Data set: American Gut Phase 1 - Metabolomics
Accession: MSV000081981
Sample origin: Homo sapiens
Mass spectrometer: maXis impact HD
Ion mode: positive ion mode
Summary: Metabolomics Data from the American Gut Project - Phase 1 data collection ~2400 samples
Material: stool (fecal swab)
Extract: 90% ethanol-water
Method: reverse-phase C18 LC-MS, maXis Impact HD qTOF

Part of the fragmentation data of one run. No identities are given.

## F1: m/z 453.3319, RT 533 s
#1 98.9845 21
#2 108.0944 7
#3 133.0720 11
#4 136.1127 9
#5 171.1400 10
#6 187.0389 100
#7 188.0329 10
#8 198.0055 11
#9 198.1505 6
#10 240.1486 8
#11 256.2355 15
#12 268.1872 9
#13 282.2673 8
#14 285.1060 10
#15 293.2887 11
#16 295.2974 12
#17 311.3238 8
#18 334.3073 10
#19 391.2065 7
#20 391.3292 10
#21 393.2142 9
#22 451.5354 7
#23 453.3325 69

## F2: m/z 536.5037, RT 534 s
#1 81.0706 8
#2 87.0333 5
#3 109.0980 6
#4 117.0889 7
#5 157.1209 7
#6 166.0932 4
#7 173.0961 4
#8 198.9071 11
#9 210.1834 5
#10 236.2356 5
#11 252.2646 5
#12 256.2643 14
#13 262.2563 14
#14 263.2343 10
#15 264.2657 8
#16 270.2365 4
#17 280.2616 53
#18 281.2677 7
#19 281.2963 9
#20 282.2752 42
#21 283.2727 5
#22 298.2750 36
#23 299.2788 13
#24 308.2639 5
#25 326.2725 4
#26 423.2875 5
#27 475.2883 4
#28 491.8535 5
#29 518.4873 15
#30 519.4938 11
#31 520.4921 4
#32 520.5524 7
#33 522.4700 6
#34 534.3935 7
#35 534.5625 7
#36 536.5059 100

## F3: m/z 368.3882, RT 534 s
#1 85.1005 5
#2 97.1015 6
#3 121.1012 4
#4 126.0567 4
#5 138.0520 6
#6 144.1380 11
#7 168.0677 4
#8 173.1307 4
#9 175.7839 8
#10 184.8873 4
#11 200.2048 4
#12 212.1059 4
#13 265.0228 3
#14 278.9225 4
#15 299.0570 5
#16 312.3238 5
#17 341.8668 9
#18 366.3675 9
#19 368.3917 100

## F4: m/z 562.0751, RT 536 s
#1 87.0427 3
#2 93.0685 2
#3 117.0906 3
#4 147.0844 3
#5 165.0858 4
#6 173.1293 2
#7 186.1335 3
#8 189.1705 6
#9 190.9025 5
#10 208.1485 3
#11 237.1796 2
#12 247.8238 4
#13 277.2249 3
#14 281.2942 12
#15 282.2772 100
#16 283.2813 12
#17 299.3088 17
#18 301.1687 3
#19 309.3271 21
#20 310.3112 98
#21 310.6664 3
#22 311.3168 12
#23 321.0511 3
#24 327.3376 16
#25 327.8275 2
#26 331.2136 3
#27 393.3120 2
#28 447.4412 3
#29 463.3414 2
#30 482.8191 2
#31 541.4974 3
#32 559.3821 17
#33 559.4771 24
#34 560.3733 6
#35 560.4719 15

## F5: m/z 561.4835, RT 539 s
#1 95.0852 3
#2 109.0984 4
#3 111.1138 3
#4 117.0898 5
#5 121.1027 3
#6 164.9427 3
#7 165.0900 5
#8 175.1394 4
#9 193.1886 3
#10 215.1386 4
#11 253.1454 3
#12 265.2522 3
#13 273.1790 4
#14 279.2295 7
#15 280.2589 4
#16 281.2913 5
#17 282.2806 100
#18 283.2761 5
#19 299.3012 15
#20 302.2291 3
#21 303.2372 3
#22 308.2767 3
#23 309.3277 10
#24 310.3095 91
#25 311.3154 8
#26 327.3329 7
#27 349.2975 2
#28 434.3004 4
#29 515.3227 3
#30 516.3250 3
#31 523.4456 5
#32 543.4772 3
#33 545.5022 2
#34 559.3735 16
#35 559.4754 20
#36 561.4836 18

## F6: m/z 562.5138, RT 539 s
#1 98.0617 2
#2 115.0708 2
#3 124.0366 2
#4 163.1505 2
#5 165.0910 5
#6 175.1354 2
#7 176.1098 1
#8 176.1336 2
#9 211.1777 2
#10 215.1424 2
#11 280.2667 5
#12 281.2950 8
#13 282.2306 2
#14 282.2782 100
#15 283.2851 12
#16 289.2138 2
#17 298.2732 2
#18 299.3079 21
#19 300.3123 3
#20 306.2842 2
#21 307.2639 2
#22 309.3257 12
#23 310.3098 76
#24 311.3129 10
#25 313.2014 2
#26 327.3346 16
#27 463.3742 1
#28 516.3224 2
#29 523.4562 3
#30 544.4953 3
#31 559.2986 2
#32 559.3904 10
#33 559.4699 10
#34 560.3796 3
#35 560.4756 5
#36 562.5126 6

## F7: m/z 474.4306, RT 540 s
#1 98.9833 100
#2 116.9925 16
#3 129.0907 8
#4 147.1098 9
#5 161.1011 6
#6 220.1392 6
#7 250.2498 6
#8 252.0528 6
#9 267.1620 9
#10 285.1878 5
#11 402.3846 9
#12 418.3344 6
#13 419.3698 8
#14 434.0454 5
#15 435.3543 11
#16 436.9886 6
#17 447.6926 8
#18 456.4354 10
#19 458.3545 7
#20 466.1839 6
#21 472.2238 6
#22 472.2983 5
#23 472.3431 11
#24 474.4313 26

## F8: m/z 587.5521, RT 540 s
#1 81.0679 7
#2 87.0426 8
#3 103.0361 7
#4 121.1004 7
#5 175.1335 7
#6 182.1090 8
#7 189.1275 8
#8 216.1617 5
#9 231.2032 7
#10 255.2376 12
#11 280.2575 7
#12 284.3030 6
#13 290.2858 8
#14 302.3099 6
#15 337.2957 8
#16 380.0150 14
#17 393.9707 5
#18 419.2931 8
#19 435.7210 8
#20 442.9756 5
#21 462.2176 7
#22 475.3860 6
#23 489.3996 6
#24 494.0020 7
#25 548.2861 5
#26 548.5649 15
#27 567.4419 6
#28 568.3893 9
#29 577.9026 9
#30 584.3766 7
#31 584.4407 6
#32 584.9272 6
#33 585.4496 7
#34 585.4852 10
#35 586.0429 21
#36 587.5504 100

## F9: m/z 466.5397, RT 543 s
#1 113.1321 5
#2 126.0272 3
#3 133.0807 6
#4 149.1344 7
#5 205.1989 3
#6 223.1207 4
#7 226.0389 3
#8 227.1931 3
#9 242.2852 5
#10 300.0719 4
#11 337.3615 6
#12 342.2906 3
#13 349.1558 4
#14 372.0989 3
#15 405.2784 3
#16 420.7406 6
#17 464.3848 6
#18 464.4446 5
#19 466.5339 100

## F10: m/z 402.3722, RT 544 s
#1 91.0523 5
#2 135.0766 8
#3 135.1193 6
#4 150.0903 22
#5 151.0942 8
#6 175.0776 6
#7 255.2236 4
#8 271.1905 5
#9 322.8218 5
#10 343.2114 5
#11 354.2083 5
#12 382.4073 4
#13 399.3065 4
#14 400.2049 9
#15 400.2776 8
#16 400.3619 8
#17 402.3664 100

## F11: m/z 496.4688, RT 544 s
#1 81.0693 3
#2 87.0443 4
#3 98.9842 33
#4 99.0767 3
#5 116.9882 5
#6 121.0904 11
#7 171.1341 3
#8 187.0427 3
#9 191.1535 3
#10 203.1278 5
#11 221.1446 5
#12 228.2337 4
#13 238.2496 4
#14 250.2576 3
#15 251.2574 3
#16 264.2676 5
#17 267.1751 7
#18 268.1766 4
#19 270.2475 4
#20 278.2853 9
#21 296.2933 4
#22 297.2984 4
#23 313.8817 3
#24 432.3896 4
#25 435.3624 9
#26 436.3654 9
#27 437.2042 3
#28 457.3496 7
#29 478.4611 14
#30 479.4649 3
#31 484.2118 3
#32 493.2163 3
#33 494.2142 3
#34 494.4248 5
#35 494.5631 100
#36 494.7556 5

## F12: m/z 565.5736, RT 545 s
#1 99.0552 2
#2 119.0875 2
#3 126.1367 2
#4 154.1196 1
#5 162.1404 2
#6 175.1363 2
#7 193.8249 2
#8 204.1874 2
#9 263.2451 2
#10 265.2516 2
#11 281.2959 20
#12 282.0954 1
#13 282.2791 100
#14 283.2844 20
#15 284.2897 2
#16 297.1299 2
#17 297.2693 1
#18 299.3065 21
#19 300.3131 6
#20 309.3285 13
#21 310.2403 1
#22 310.3099 93
#23 311.2729 1
#24 311.3126 28
#25 312.3199 4
#26 327.3381 17
#27 328.3384 6
#28 562.2977 1
#29 562.3325 2
#30 562.3999 3
#31 562.5046 5
#32 562.8622 1
#33 563.3514 1
#34 563.4553 2
#35 563.4965 1
#36 565.5664 88

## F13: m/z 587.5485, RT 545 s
#1 117.0919 13
#2 155.0095 8
#3 157.1257 5
#4 175.1337 6
#5 192.1060 9
#6 201.1581 7
#7 207.0908 6
#8 227.1762 7
#9 227.1998 20
#10 233.1678 6
#11 272.2494 7
#12 272.9304 6
#13 278.2485 5
#14 305.2374 6
#15 313.1967 6
#16 331.3273 5
#17 339.3117 7
#18 380.2451 8
#19 387.2331 7
#20 419.1242 5
#21 447.4348 7
#22 473.3992 6
#23 475.1957 7
#24 475.2983 8
#25 495.4850 5
#26 503.3719 7
#27 510.4218 6
#28 513.1205 6
#29 527.3705 7
#30 529.3587 6
#31 542.0031 6
#32 584.4377 9
#33 584.5303 11
#34 585.4187 15
#35 585.4688 57
#36 587.5511 100

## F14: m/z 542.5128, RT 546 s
#1 83.0882 13
#2 88.0788 9
#3 117.0883 12
#4 158.9616 8
#5 165.0926 5
#6 165.1624 6
#7 223.0768 4
#8 232.1471 5
#9 238.2508 6
#10 239.2317 4
#11 240.2702 19
#12 247.8334 9
#13 249.1866 8
#14 252.2689 14
#15 265.1730 8
#16 270.2778 45
#17 271.2533 5
#18 271.2836 11
#19 295.2879 9
#20 311.3012 9
#21 333.1904 4
#22 357.0693 5
#23 425.3157 7
#24 480.3226 5
#25 506.4915 15
#26 507.5285 8
#27 508.5086 12
#28 523.5034 8
#29 523.8643 5
#30 524.4637 7
#31 524.5057 29
#32 525.5016 20
#33 526.5081 4
#34 539.4889 5
#35 540.4925 11
#36 542.5193 100

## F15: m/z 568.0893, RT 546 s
#1 81.0686 2
#2 87.0444 2
#3 117.0861 4
#4 132.1074 2
#5 137.0899 1
#6 170.0925 2
#7 175.1306 8
#8 227.2043 6
#9 233.1739 2
#10 255.2291 4
#11 262.8289 2
#12 281.2961 13
#13 282.2399 2
#14 282.2800 75
#15 283.2809 16
#16 299.3055 13
#17 300.3104 7
#18 308.9235 2
#19 309.3250 16
#20 310.2606 2
#21 310.3106 100
#22 311.3152 19
#23 327.3379 16
#24 328.3364 8
#25 414.3494 2
#26 433.4470 1
#27 495.0561 1
#28 500.5240 1
#29 546.4492 2
#30 554.4879 1
#31 564.5049 2
#32 565.3743 4
#33 565.4234 1
#34 565.5021 5
#35 565.5692 63
#36 566.5723 30

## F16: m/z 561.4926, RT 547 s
#1 125.0786 4
#2 165.0934 5
#3 171.1328 4
#4 185.0585 4
#5 205.2052 4
#6 227.1988 6
#7 255.2318 5
#8 260.8519 4
#9 262.2521 8
#10 263.2342 4
#11 264.2703 8
#12 267.1739 4
#13 278.2470 4
#14 281.2888 4
#15 281.3140 6
#16 282.2785 100
#17 283.2811 6
#18 299.3034 19
#19 301.2035 4
#20 309.3253 8
#21 310.2674 5
#22 310.3103 61
#23 311.3130 4
#24 327.3377 16
#25 389.2398 4
#26 391.3476 4
#27 431.3868 4
#28 433.4020 4
#29 463.3801 6
#30 501.3753 4
#31 558.3737 6
#32 558.8711 10
#33 559.3793 32
#34 559.4933 5
#35 559.5374 5
#36 561.4860 25

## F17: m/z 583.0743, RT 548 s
#1 87.0444 13
#2 99.1203 13
#3 117.0916 48
#4 118.0971 13
#5 125.0955 11
#6 186.1251 19
#7 186.1449 11
#8 205.1496 11
#9 215.1453 17
#10 225.1855 22
#11 233.1756 15
#12 264.2682 13
#13 273.1926 10
#14 280.2580 36
#15 281.2773 12
#16 282.2799 34
#17 283.2680 12
#18 294.2886 15
#19 303.1981 10
#20 309.2929 10
#21 342.3013 18
#22 415.3682 10
#23 451.9741 13
#24 487.3258 13
#25 536.5197 14
#26 548.5262 9
#27 549.4617 9
#28 562.4992 17
#29 564.5361 16
#30 580.3828 95
#31 580.5355 35
#32 580.8880 100
#33 581.3984 21

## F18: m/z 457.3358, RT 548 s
#1 105.0706 8
#2 138.1153 8
#3 205.0464 10
#4 241.1707 7
#5 292.2290 6
#6 313.2721 7
#7 393.3037 7
#8 450.2733 5
#9 454.3369 9
#10 454.3750 8
#11 454.4456 6
#12 455.0256 7
#13 455.3394 13
#14 457.3364 100

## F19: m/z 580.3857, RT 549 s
#1 81.0310 9
#2 87.0460 9
#3 101.0585 10
#4 117.0908 22
#5 175.1362 23
#6 186.1214 11
#7 199.1670 13
#8 209.1518 7
#9 215.1440 8
#10 227.2025 13
#11 233.1706 14
#12 244.1634 8
#13 247.8269 8
#14 255.2238 11
#15 264.2675 9
#16 279.2287 14
#17 280.2644 24
#18 282.2806 10
#19 297.2366 9
#20 300.2848 10
#21 310.3135 7
#22 311.7310 9
#23 318.3029 8
#24 324.2946 10
#25 371.2332 10
#26 438.8766 8
#27 502.4395 8
#28 530.9391 8
#29 561.4874 8
#30 562.5086 15
#31 563.4737 8
#32 564.5089 8
#33 577.9133 11
#34 578.4063 12
#35 578.5135 10
#36 580.3869 100

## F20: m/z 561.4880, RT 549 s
#1 87.0441 8
#2 95.0861 12
#3 111.1145 8
#4 124.0875 19
#5 125.0635 5
#6 137.1061 7
#7 165.0917 6
#8 185.1611 5
#9 191.1918 5
#10 217.1952 8
#11 235.1746 5
#12 261.8755 5
#13 279.2421 7
#14 281.2942 8
#15 282.2815 84
#16 283.2816 8
#17 285.1299 5
#18 293.2541 6
#19 299.3015 10
#20 309.3222 9
#21 309.8604 6
#22 310.3121 100
#23 310.3636 5
#24 311.3091 8
#25 322.2828 5
#26 327.3377 14
#27 515.3135 5
#28 524.4788 6
#29 555.8263 5
#30 558.3730 15
#31 558.8700 12
#32 559.3783 60
#33 559.4640 8
#34 559.5188 9
#35 559.8752 5
#36 561.4935 51

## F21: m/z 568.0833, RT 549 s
#1 90.0619 2
#2 117.0937 4
#3 140.0606 2
#4 171.1579 2
#5 175.1346 4
#6 195.1054 2
#7 209.2050 2
#8 233.1748 5
#9 255.2284 2
#10 262.2536 2
#11 264.2778 2
#12 271.2244 2
#13 272.2628 2
#14 281.2968 10
#15 282.1636 2
#16 282.2274 4
#17 282.2782 100
#18 283.2811 17
#19 299.3044 18
#20 300.2819 2
#21 300.3081 4
#22 309.3248 5
#23 310.3105 89
#24 310.7774 2
#25 311.3159 20
#26 327.3384 14
#27 328.3399 5
#28 548.5611 3
#29 550.5214 3
#30 554.5125 3
#31 565.3420 5
#32 565.4550 4
#33 565.5085 4
#34 565.5659 69
#35 566.4292 3
#36 566.5700 29

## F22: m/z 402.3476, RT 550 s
#1 81.0341 6
#2 97.0939 5
#3 121.0636 4
#4 133.0750 6
#5 136.0479 13
#6 136.9395 3
#7 137.0592 30
#8 138.0665 21
#9 146.0658 4
#10 149.0967 3
#11 150.0623 4
#12 163.0770 5
#13 177.0930 23
#14 178.0951 14
#15 195.1195 7
#16 298.7641 5
#17 341.2642 4
#18 360.2922 3
#19 363.1588 4
#20 386.2056 3
#21 400.2794 4
#22 400.3163 9
#23 400.3673 9
#24 402.3478 100

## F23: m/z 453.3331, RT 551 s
#1 85.0987 2
#2 98.9833 5
#3 99.0840 3
#4 111.1184 1
#5 116.9931 7
#6 139.9379 2
#7 156.1189 2
#8 186.9987 5
#9 187.0363 42
#10 189.0416 2
#11 202.2233 2
#12 203.1775 2
#13 217.1933 2
#14 229.2002 3
#15 239.1471 3
#16 267.1772 2
#17 285.1942 2
#18 285.8122 2
#19 366.3176 2
#20 368.2695 2
#21 413.3553 2
#22 434.1430 2
#23 435.3178 2
#24 436.3337 1
#25 437.3898 2
#26 450.3285 3
#27 450.4109 2
#28 451.0039 2
#29 453.3358 100

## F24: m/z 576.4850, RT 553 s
#1 81.0347 1
#2 81.0698 1
#3 117.0943 2
#4 135.1195 1
#5 175.1330 6
#6 186.1257 1
#7 199.1667 2
#8 227.1999 100
#9 228.2056 13
#10 229.2048 3
#11 233.1755 2
#12 255.1831 1
#13 255.2307 3
#14 274.2424 1
#15 279.2286 1
#16 381.2643 1
#17 555.5258 1
#18 559.4575 4
#19 560.4539 2
#20 574.3693 1
#21 576.4852 8

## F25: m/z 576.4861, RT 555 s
#1 97.1031 3
#2 99.0411 2
#3 99.0790 2
#4 100.1182 2
#5 106.1125 2
#6 107.0847 2
#7 117.0893 4
#8 121.0979 2
#9 142.9040 3
#10 165.1271 2
#11 171.1394 8
#12 175.1318 5
#13 199.1690 7
#14 227.2008 100
#15 228.2035 15
#16 232.8452 2
#17 233.1774 3
#18 240.2772 2
#19 244.1633 2
#20 255.2271 8
#21 256.2484 3
#22 257.2363 3
#23 273.2457 2
#24 279.2318 3
#25 283.2552 5
#26 324.2910 2
#27 338.3058 2
#28 375.2149 2
#29 447.2885 2
#30 518.4226 2
#31 573.3647 3
#32 573.5007 2
#33 573.5330 2
#34 574.3897 4
#35 574.4887 2
#36 576.4825 10

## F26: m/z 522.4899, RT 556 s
#1 81.0698 17
#2 85.0971 13
#3 132.1066 22
#4 148.9999 16
#5 190.1490 16
#6 208.9111 30
#7 227.0271 18
#8 228.2142 12
#9 238.2507 23
#10 244.7596 14
#11 250.2516 100
#12 251.2593 16
#13 264.2678 9
#14 265.2733 15
#15 270.0437 20
#16 273.2151 12
#17 308.7262 16
#18 370.3492 13
#19 381.3556 11
#20 402.3465 13
#21 476.4353 13
#22 479.3309 21
#23 480.3175 11
#24 480.5208 9
#25 492.4893 19
#26 493.3435 25
#27 501.2452 14
#28 502.5273 11
#29 504.4769 23
#30 506.4671 9
#31 507.5621 9
#32 519.2336 14
#33 519.2704 17
#34 520.3377 15
#35 520.5861 38
#36 522.4959 44

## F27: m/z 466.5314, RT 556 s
#1 81.0724 5
#2 85.1021 8
#3 86.0967 3
#4 95.0835 5
#5 98.9840 5
#6 111.1180 3
#7 117.0866 3
#8 119.0833 4
#9 149.1311 4
#10 151.1481 4
#11 166.0589 5
#12 179.9742 5
#13 181.1817 5
#14 195.1404 6
#15 197.1934 8
#16 199.1572 5
#17 213.2031 4
#18 223.0615 5
#19 239.1115 4
#20 239.1532 10
#21 242.2695 6
#22 249.1909 6
#23 267.1416 4
#24 291.1916 4
#25 297.0924 6
#26 297.1753 4
#27 300.0800 3
#28 382.2385 4
#29 388.1227 4
#30 407.1874 3
#31 431.3757 3
#32 432.4004 5
#33 432.4353 8
#34 453.3103 4
#35 464.3134 5
#36 466.5377 100

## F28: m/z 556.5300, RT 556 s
#1 87.0434 7
#2 100.1239 4
#3 109.1020 6
#4 121.0990 6
#5 124.0886 17
#6 133.0864 4
#7 145.1000 4
#8 154.1233 4
#9 199.1686 7
#10 227.2020 53
#11 240.2703 8
#12 241.2748 8
#13 252.2694 12
#14 255.2441 6
#15 264.2716 13
#16 270.2796 21
#17 271.2302 4
#18 271.2803 12
#19 282.2692 4
#20 283.2630 9
#21 294.2538 4
#22 404.7273 5
#23 467.3627 4
#24 518.4879 5
#25 520.5165 7
#26 521.5153 8
#27 536.4982 12
#28 537.4951 6
#29 538.4080 4
#30 538.5226 63
#31 539.5180 16
#32 553.8472 4
#33 554.3430 4
#34 554.4341 11
#35 554.5140 9
#36 556.5334 100

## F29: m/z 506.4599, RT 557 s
#1 121.0302 46
#2 138.0539 48
#3 170.0885 58
#4 183.1716 44
#5 187.1107 62
#6 194.0396 42
#7 199.1114 48
#8 221.1405 63
#9 221.2274 50
#10 227.2013 46
#11 236.2260 42
#12 242.2897 71
#13 250.1727 46
#14 250.2504 40
#15 254.2312 37
#16 256.2932 58
#17 264.2623 42
#18 279.2350 48
#19 283.2657 44
#20 311.2959 50
#21 372.3617 40
#22 392.3443 42
#23 399.2411 60
#24 422.2844 54
#25 457.2772 52
#26 470.4431 87
#27 488.4245 65
#28 488.4499 83
#29 490.5287 65
#30 492.4981 67
#31 503.2766 98
#32 503.3056 100
#33 503.4396 60
#34 503.4933 52
#35 504.2799 83
#36 504.3249 42

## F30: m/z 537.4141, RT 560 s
#1 87.0451 5
#2 125.1324 6
#3 132.1024 5
#4 139.0711 6
#5 154.1266 5
#6 198.8616 6
#7 198.9041 9
#8 228.0249 5
#9 229.2047 8
#10 236.0722 5
#11 236.2346 4
#12 250.2522 7
#13 270.2807 4
#14 282.2770 30
#15 283.2854 5
#16 287.2439 4
#17 291.1169 4
#18 299.3015 10
#19 339.3199 7
#20 355.0861 5
#21 362.7116 5
#22 377.3343 6
#23 399.2082 4
#24 476.3046 4
#25 493.5369 5
#26 511.3799 5
#27 518.3970 5
#28 519.5265 6
#29 520.5081 5
#30 522.4479 5
#31 522.4900 5
#32 534.4120 5
#33 534.5683 4
#34 535.3052 4
#35 535.5703 6
#36 537.4145 100

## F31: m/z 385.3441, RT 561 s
#1 85.1017 6
#2 87.0443 6
#3 95.0864 6
#4 97.0699 11
#5 100.0780 6
#6 109.0622 4
#7 110.0680 5
#8 123.0810 7
#9 151.1487 5
#10 229.2021 6
#11 233.1794 6
#12 243.2131 5
#13 255.2146 7
#14 259.2045 6
#15 268.2456 5
#16 273.2579 4
#17 282.2863 5
#18 285.2761 7
#19 299.2648 4
#20 322.3116 7
#21 338.3443 22
#22 341.1940 20
#23 346.1005 8
#24 368.3847 10
#25 371.1947 4
#26 382.3835 4
#27 382.4489 4
#28 383.2758 21
#29 383.3439 8
#30 385.3470 100

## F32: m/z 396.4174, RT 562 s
#1 89.0589 6
#2 93.0699 4
#3 99.0465 5
#4 136.1022 4
#5 140.0615 4
#6 141.0680 4
#7 158.1912 5
#8 184.2103 4
#9 242.2384 4
#10 242.2883 4
#11 268.3022 3
#12 355.3833 4
#13 357.2719 6
#14 378.2892 6
#15 379.3014 4
#16 394.2122 4
#17 394.2674 3
#18 394.4022 4
#19 396.4199 100

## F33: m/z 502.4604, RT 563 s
#1 87.0420 70
#2 95.0880 54
#3 117.0874 35
#4 154.1160 48
#5 196.1727 46
#6 205.1235 40
#7 212.7554 49
#8 219.1409 36
#9 234.1394 43
#10 242.1104 38
#11 247.0919 44
#12 264.2612 43
#13 308.3260 33
#14 318.2812 27
#15 349.2576 46
#16 353.2282 33
#17 399.2226 73
#18 400.2415 30
#19 402.3609 100
#20 457.2789 33
#21 458.3312 40
#22 459.2929 35
#23 499.3206 36
#24 500.4514 81

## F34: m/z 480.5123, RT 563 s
#1 81.0734 5
#2 98.9806 7
#3 144.1384 8
#4 221.1308 8
#5 240.1505 6
#6 283.1679 6
#7 311.2869 6
#8 439.3386 6
#9 465.8052 6
#10 477.9035 5
#11 478.4856 6
#12 480.5159 100

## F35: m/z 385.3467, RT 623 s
#1 90.9779 11
#2 118.0858 7
#3 121.9655 27
#4 123.9637 15
#5 124.0862 52
#6 144.9817 38
#7 146.9788 17
#8 158.9642 6
#9 161.9688 8
#10 217.1029 13
#11 226.9512 6
#12 242.2835 100
#13 243.2868 16
#14 247.1657 11
#15 261.1293 15
#16 305.1544 9
#17 329.1533 7
#18 349.1802 7

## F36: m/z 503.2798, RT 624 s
#1 334.9893 3
#2 341.1880 4
#3 377.2289 3
#4 399.2400 6
#5 400.2320 3
#6 404.3512 7
#7 434.0602 4
#8 457.2734 9
#9 459.2847 5
#10 483.3397 4
#11 485.4397 4
#12 500.3663 4
#13 501.0935 6
#14 501.3451 9
#15 501.4816 5
#16 503.2831 100

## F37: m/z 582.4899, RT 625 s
#1 101.0696 3
#2 109.1037 3
#3 123.1197 3
#4 125.1233 3
#5 134.9278 6
#6 138.1264 10
#7 165.0898 16
#8 166.0933 7
#9 166.1216 100
#10 167.1277 9
#11 190.9028 3
#12 195.1213 4
#13 218.1096 2
#14 259.1244 2
#15 259.2403 3
#16 309.1321 2
#17 490.3490 2
#18 510.8519 4
#19 513.8951 2
#20 525.2911 3
#21 579.5116 7
#22 579.9291 2
#23 580.4796 2
#24 582.4922 22

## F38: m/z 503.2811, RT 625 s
#1 162.9968 3
#2 176.1058 3
#3 190.9269 6
#4 227.1961 4
#5 239.0531 4
#6 291.9756 4
#7 336.9916 3
#8 351.3370 4
#9 360.3683 4
#10 399.0042 4
#11 415.2263 4
#12 447.2584 3
#13 457.2686 9
#14 460.9567 3
#15 461.0131 5
#16 500.3680 4
#17 501.3256 12
#18 501.3524 9
#19 501.4763 3
#20 503.2820 100

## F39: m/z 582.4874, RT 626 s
#1 88.8843 2
#2 117.0922 3
#3 119.0814 3
#4 136.0883 3
#5 137.0988 2
#6 138.1286 8
#7 165.0914 24
#8 166.0915 6
#9 166.1226 100
#10 167.1296 11
#11 215.0913 2
#12 258.1698 2
#13 282.2814 3
#14 283.1928 2
#15 316.2065 2
#16 329.1861 1
#17 419.8325 2
#18 428.3612 2
#19 429.3674 3
#20 441.4462 2
#21 447.2555 1
#22 462.9742 2
#23 522.4297 2
#24 525.0639 2
#25 525.2784 2
#26 537.0783 2
#27 537.4957 2
#28 537.5270 2
#29 537.9983 1
#30 579.3470 3
#31 580.3203 2
#32 580.3613 2
#33 580.4771 5
#34 582.4865 47

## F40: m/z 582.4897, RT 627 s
#1 115.9651 1
#2 127.1482 2
#3 138.1271 3
#4 141.0156 1
#5 147.0805 2
#6 165.0912 13
#7 166.0965 7
#8 166.1221 100
#9 167.1244 6
#10 168.1306 2
#11 176.9784 2
#12 203.0743 2
#13 205.1201 4
#14 227.2033 1
#15 254.0886 2
#16 256.1338 2
#17 284.2716 1
#18 287.1645 2
#19 300.2978 1
#20 327.2122 1
#21 342.2442 1
#22 349.1737 1
#23 428.3546 2
#24 429.2880 1
#25 429.3652 1
#26 522.4278 1
#27 563.2571 2
#28 580.3783 2
#29 580.4297 1
#30 580.4895 2
#31 582.4877 36
